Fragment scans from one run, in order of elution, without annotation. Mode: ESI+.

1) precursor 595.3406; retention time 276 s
peakList <- data.frame(mz = c(124.076, 166.089, 180.102, 181.106, 211.126, 285.162, 303.168, 305.184, 337.100, 343.167, 344.170, 345.181, 346.183, 470.267, 471.266, 593.337, 593.398, 595.349),
  intensity = c(0.040, 0.070, 0.408, 0.073, 0.022, 0.045, 0.165, 0.053, 0.022, 0.030, 0.030, 0.377, 0.077, 0.366, 0.128, 0.056, 0.028, 1.000))

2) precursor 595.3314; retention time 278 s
peakList <- data.frame(mz = c(124.080, 138.091, 166.086, 180.103, 181.106, 271.140, 285.159, 303.172, 304.173, 305.186, 306.192, 337.105, 344.172, 345.181, 346.182, 470.266, 471.273, 593.335),
  intensity = c(0.055, 0.033, 0.083, 1.000, 0.050, 0.066, 0.097, 0.308, 0.050, 0.192, 0.035, 0.041, 0.072, 0.646, 0.143, 0.523, 0.200, 0.055))

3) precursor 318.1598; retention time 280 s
peakList <- data.frame(mz = c(120.080, 121.091, 123.120, 126.089, 149.059, 150.029, 150.063, 152.037, 162.092, 180.103, 181.104, 206.051, 222.043, 224.059, 240.064, 242.068, 259.165, 305.189),
  intensity = c(0.061, 0.140, 0.065, 0.097, 0.408, 0.072, 0.341, 0.070, 0.088, 1.000, 0.100, 0.123, 0.067, 0.259, 0.102, 0.198, 0.067, 0.072))

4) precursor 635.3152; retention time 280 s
peakList <- data.frame(mz = c(180.103, 206.050, 224.060, 236.063, 242.075, 249.106, 254.070, 331.135, 349.144, 350.141, 367.154, 368.160, 385.138, 456.219, 475.232, 510.226, 511.244, 635.319),
  intensity = c(0.256, 0.135, 0.265, 0.076, 0.235, 0.081, 0.118, 0.223, 0.547, 0.099, 0.792, 0.208, 0.097, 0.185, 0.078, 0.334, 0.076, 1.000))

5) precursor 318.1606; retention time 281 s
peakList <- data.frame(mz = c(126.093, 137.059, 149.060, 150.061, 153.017, 163.117, 180.102, 181.106, 198.086, 206.050, 222.047, 224.061, 242.072, 243.078, 256.252, 258.057, 283.997, 318.156),
  intensity = c(0.064, 0.043, 0.099, 0.103, 0.034, 0.034, 1.000, 0.086, 0.035, 0.093, 0.060, 0.234, 0.192, 0.077, 0.039, 0.033, 0.032, 0.038))

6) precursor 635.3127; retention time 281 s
peakList <- data.frame(mz = c(180.080, 180.101, 196.243, 206.050, 224.057, 225.056, 242.071, 243.077, 305.184, 331.129, 343.140, 349.145, 350.150, 367.154, 456.217, 510.227, 633.302, 635.316),
  intensity = c(0.089, 0.154, 0.061, 0.105, 0.205, 0.065, 0.144, 0.062, 0.087, 0.101, 0.068, 0.360, 0.086, 0.744, 0.129, 0.196, 0.073, 1.000))

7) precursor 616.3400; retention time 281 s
peakList <- data.frame(mz = c(148.073, 180.101, 181.107, 202.085, 203.087, 283.178, 291.935, 292.925, 305.192, 306.187, 315.168, 316.172, 327.168, 331.958, 349.147, 367.153, 456.217, 540.002),
  intensity = c(0.180, 0.451, 0.040, 0.691, 0.077, 0.028, 0.029, 0.029, 0.134, 0.030, 1.000, 0.084, 0.331, 0.026, 0.035, 0.126, 0.026, 0.035))

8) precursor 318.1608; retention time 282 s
peakList <- data.frame(mz = c(126.094, 137.060, 149.062, 150.062, 165.030, 168.104, 180.054, 180.103, 181.108, 206.052, 222.054, 223.989, 224.062, 225.068, 240.051, 242.072, 258.070, 318.160),
  intensity = c(0.043, 0.091, 0.118, 0.152, 0.036, 0.034, 0.041, 1.000, 0.110, 0.088, 0.043, 0.044, 0.196, 0.076, 0.039, 0.207, 0.038, 0.057))

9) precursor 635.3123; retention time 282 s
peakList <- data.frame(mz = c(155.113, 180.102, 206.053, 224.061, 225.062, 242.075, 305.195, 331.136, 338.111, 349.149, 350.147, 367.153, 368.157, 456.221, 457.227, 510.210, 511.246, 635.311),
  intensity = c(0.079, 0.413, 0.286, 0.248, 0.127, 0.160, 0.084, 0.191, 0.073, 0.563, 0.114, 0.807, 0.218, 0.149, 0.081, 0.128, 0.134, 1.000))

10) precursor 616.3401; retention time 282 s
peakList <- data.frame(mz = c(148.074, 180.102, 202.085, 224.061, 243.938, 245.935, 246.917, 287.951, 289.948, 305.186, 315.168, 316.175, 327.167, 367.151, 393.971, 413.982, 540.014, 597.370),
  intensity = c(0.199, 0.309, 0.585, 0.047, 0.048, 0.086, 0.043, 0.044, 0.047, 0.073, 1.000, 0.070, 0.220, 0.083, 0.050, 0.042, 0.071, 0.037))

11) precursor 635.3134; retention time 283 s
peakList <- data.frame(mz = c(180.102, 206.050, 224.058, 226.124, 231.252, 242.070, 331.118, 349.145, 350.146, 367.155, 368.155, 384.223, 456.218, 457.216, 468.251, 536.184, 633.431, 635.309),
  intensity = c(0.322, 0.140, 0.129, 0.117, 0.111, 0.114, 0.135, 0.254, 0.132, 1.000, 0.152, 0.123, 0.263, 0.219, 0.114, 0.120, 0.114, 0.784))

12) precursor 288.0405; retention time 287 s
peakList <- data.frame(mz = c(126.137, 139.005, 142.023, 175.039, 182.066, 201.005, 205.044, 216.150, 219.045, 242.242, 243.039, 247.135, 252.064, 255.156, 258.156, 268.977, 284.004, 288.044),
  intensity = c(0.199, 0.154, 0.179, 0.167, 0.179, 0.154, 0.192, 0.160, 0.295, 0.199, 0.224, 0.205, 0.372, 0.173, 0.192, 0.308, 0.179, 1.000))

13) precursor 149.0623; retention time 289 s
peakList <- data.frame(mz = c(87.045, 91.050, 99.005, 105.035, 149.059),
  intensity = c(0.031, 0.022, 0.033, 0.224, 1.000))

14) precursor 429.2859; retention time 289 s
peakList <- data.frame(mz = c(116.071, 129.047, 168.095, 175.044, 175.109, 187.085, 193.118, 200.154, 264.022, 273.230, 289.185, 322.343, 380.185, 385.990, 399.216, 409.760, 413.988, 429.282),
  intensity = c(0.094, 0.116, 0.082, 0.098, 0.116, 0.091, 0.125, 0.088, 0.107, 0.088, 0.113, 0.107, 0.094, 0.101, 0.091, 0.104, 0.098, 1.000))

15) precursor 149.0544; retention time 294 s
peakList <- data.frame(mz = c(88.951, 105.004, 105.032, 106.021, 106.038, 109.069, 122.103, 130.090),
  intensity = c(0.123, 0.135, 1.000, 0.123, 0.405, 0.123, 0.166, 0.276))

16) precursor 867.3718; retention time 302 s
peakList <- data.frame(mz = c(150.991, 353.199, 437.195, 438.179, 439.189, 449.288, 450.321, 453.078, 453.167, 453.303, 454.173, 455.173, 456.170, 553.155, 603.089, 703.216, 768.496, 789.447),
  intensity = c(0.031, 0.021, 0.120, 0.037, 0.026, 0.021, 0.027, 0.021, 1.000, 0.026, 0.214, 0.206, 0.098, 0.023, 0.023, 0.024, 0.024, 0.022))

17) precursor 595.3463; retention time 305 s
peakList <- data.frame(mz = c(126.091, 162.057, 166.084, 180.103, 181.101, 208.060, 272.153, 285.162, 303.178, 345.181, 355.257, 429.243, 444.540, 470.204, 470.265, 471.260, 472.268, 595.351),
  intensity = c(0.053, 0.151, 0.051, 0.524, 0.054, 0.165, 0.108, 0.073, 0.079, 0.556, 0.066, 0.049, 0.050, 0.062, 0.373, 0.147, 0.049, 1.000))

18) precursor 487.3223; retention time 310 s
peakList <- data.frame(mz = c(111.080, 151.988, 162.110, 204.918, 212.125, 228.056, 235.067, 315.034, 322.137, 380.208, 381.247, 419.193, 445.310, 452.213, 465.010, 468.225, 480.343, 487.322),
  intensity = c(0.090, 0.090, 0.237, 0.125, 0.100, 0.112, 0.106, 0.122, 0.100, 0.106, 0.093, 0.090, 0.146, 0.106, 0.097, 0.093, 0.103, 1.000))

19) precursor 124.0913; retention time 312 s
peakList <- data.frame(mz = c(84.034, 124.087),
  intensity = c(0.030, 1.000))

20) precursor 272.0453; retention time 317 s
peakList <- data.frame(mz = c(85.063, 97.099, 129.072, 168.083, 169.066, 169.084, 188.026, 196.952, 202.056, 216.063, 220.010, 222.053, 234.037, 237.071, 244.140, 252.039, 270.131, 272.044),
  intensity = c(0.047, 0.056, 0.047, 0.219, 0.053, 0.053, 0.102, 0.056, 0.074, 0.076, 0.070, 0.138, 0.106, 0.055, 0.050, 0.067, 0.053, 1.000))

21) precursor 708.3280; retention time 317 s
peakList <- data.frame(mz = c(135.120, 147.117, 176.152, 195.138, 203.051, 232.011, 244.010, 247.172, 252.040, 275.206, 316.037, 339.270, 355.258, 357.280, 358.285, 365.132, 375.293, 399.119),
  intensity = c(0.128, 0.060, 0.045, 0.044, 0.081, 0.051, 0.063, 0.073, 0.068, 0.045, 0.184, 0.083, 0.066, 1.000, 0.239, 0.047, 0.129, 0.046))

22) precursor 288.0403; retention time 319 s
peakList <- data.frame(mz = c(92.097, 131.000, 133.095, 156.044, 174.984, 205.030, 212.009, 212.990, 225.014, 234.061, 238.275, 250.003, 252.039, 258.924, 275.145, 277.157, 278.018, 288.039),
  intensity = c(0.025, 0.026, 0.026, 0.039, 0.025, 0.039, 0.030, 0.029, 0.028, 0.025, 0.027, 0.025, 0.028, 0.023, 0.024, 0.025, 0.048, 1.000))

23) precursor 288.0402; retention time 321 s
peakList <- data.frame(mz = c(90.976, 203.986, 212.002, 224.013, 225.037, 225.979, 233.105, 240.001, 240.271, 245.995, 253.068, 261.014, 264.004, 267.138, 270.278, 278.996, 286.275, 288.040),
  intensity = c(0.014, 0.024, 0.015, 0.014, 0.035, 0.014, 0.021, 0.016, 0.015, 0.017, 0.020, 0.032, 0.021, 0.021, 0.034, 0.023, 0.016, 1.000))

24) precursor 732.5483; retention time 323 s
peakList <- data.frame(mz = c(83.085, 96.060, 175.137, 225.134, 238.038, 307.051, 354.921, 357.964, 372.085, 423.196, 481.668, 573.145, 626.488, 654.997, 687.087, 715.523, 716.525, 732.551),
  intensity = c(0.211, 0.218, 0.226, 0.188, 0.233, 0.226, 0.188, 0.218, 0.211, 0.188, 0.293, 0.218, 0.211, 0.195, 0.203, 0.218, 0.316, 1.000))

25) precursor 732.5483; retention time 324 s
peakList <- data.frame(mz = c(97.062, 99.081, 139.037, 167.052, 233.170, 264.288, 296.153, 299.077, 351.247, 377.151, 381.357, 388.276, 400.042, 406.343, 409.023, 441.210, 513.025, 732.557),
  intensity = c(0.150, 0.244, 0.219, 0.169, 0.294, 0.188, 0.175, 0.150, 0.225, 0.175, 0.188, 0.150, 0.162, 0.188, 0.188, 0.156, 0.162, 1.000))

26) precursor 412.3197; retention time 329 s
peakList <- data.frame(mz = c(126.091, 127.055, 147.123, 167.087, 206.964, 221.022, 229.981, 238.252, 239.254, 251.105, 279.119, 282.278, 285.154, 331.262, 343.126, 345.208, 410.264, 412.321),
  intensity = c(0.074, 0.086, 0.080, 0.083, 0.080, 0.101, 0.086, 0.139, 0.101, 0.089, 0.092, 0.086, 0.077, 0.133, 0.101, 0.092, 0.175, 1.000))

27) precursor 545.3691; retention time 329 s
peakList <- data.frame(mz = c(100.041, 123.046, 143.071, 145.061, 225.145, 245.138, 259.099, 278.974, 281.156, 301.106, 305.186, 318.117, 513.256, 520.081, 528.091, 543.329, 543.770, 545.370),
  intensity = c(0.100, 0.083, 0.130, 0.096, 0.096, 0.103, 0.083, 0.100, 0.093, 0.086, 0.106, 0.096, 0.096, 0.106, 0.106, 0.106, 0.096, 1.000))

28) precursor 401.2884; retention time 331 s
peakList <- data.frame(mz = c(95.090, 118.926, 141.075, 151.013, 159.013, 168.104, 194.095, 226.076, 233.097, 252.077, 261.149, 270.211, 300.852, 382.011, 383.258, 399.272, 399.321, 401.287),
  intensity = c(0.066, 0.074, 0.059, 0.078, 0.066, 0.059, 0.059, 0.057, 0.087, 0.059, 0.063, 0.072, 0.066, 0.059, 0.059, 0.080, 0.161, 1.000))

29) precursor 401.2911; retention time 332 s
peakList <- data.frame(mz = c(80.952, 115.963, 125.094, 169.955, 182.985, 189.161, 197.017, 243.031, 292.173, 314.047, 319.111, 352.098, 357.000, 378.330, 381.312, 394.729, 399.312, 401.286),
  intensity = c(0.054, 0.049, 0.064, 0.049, 0.043, 0.052, 0.043, 0.047, 0.052, 0.045, 0.050, 0.047, 0.050, 0.056, 0.047, 0.045, 0.259, 1.000))

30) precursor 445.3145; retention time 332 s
peakList <- data.frame(mz = c(81.071, 123.083, 137.128, 154.947, 161.086, 184.939, 213.161, 277.194, 281.070, 328.209, 373.720, 398.036, 411.350, 412.328, 427.284, 434.311, 438.185, 445.313),
  intensity = c(0.101, 0.067, 0.067, 0.065, 0.062, 0.075, 0.070, 0.078, 0.059, 0.059, 0.093, 0.067, 0.083, 0.062, 0.062, 0.075, 0.078, 1.000))

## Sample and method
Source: Homo sapiens
Acquired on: impact
This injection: extract: ethanol-water (9:1); time: day 6; method: C18 reverse phase, ESI positive, Maxis Impact HD; material: feces; clinical group: healthy
Dataset: Malawi Legume Study
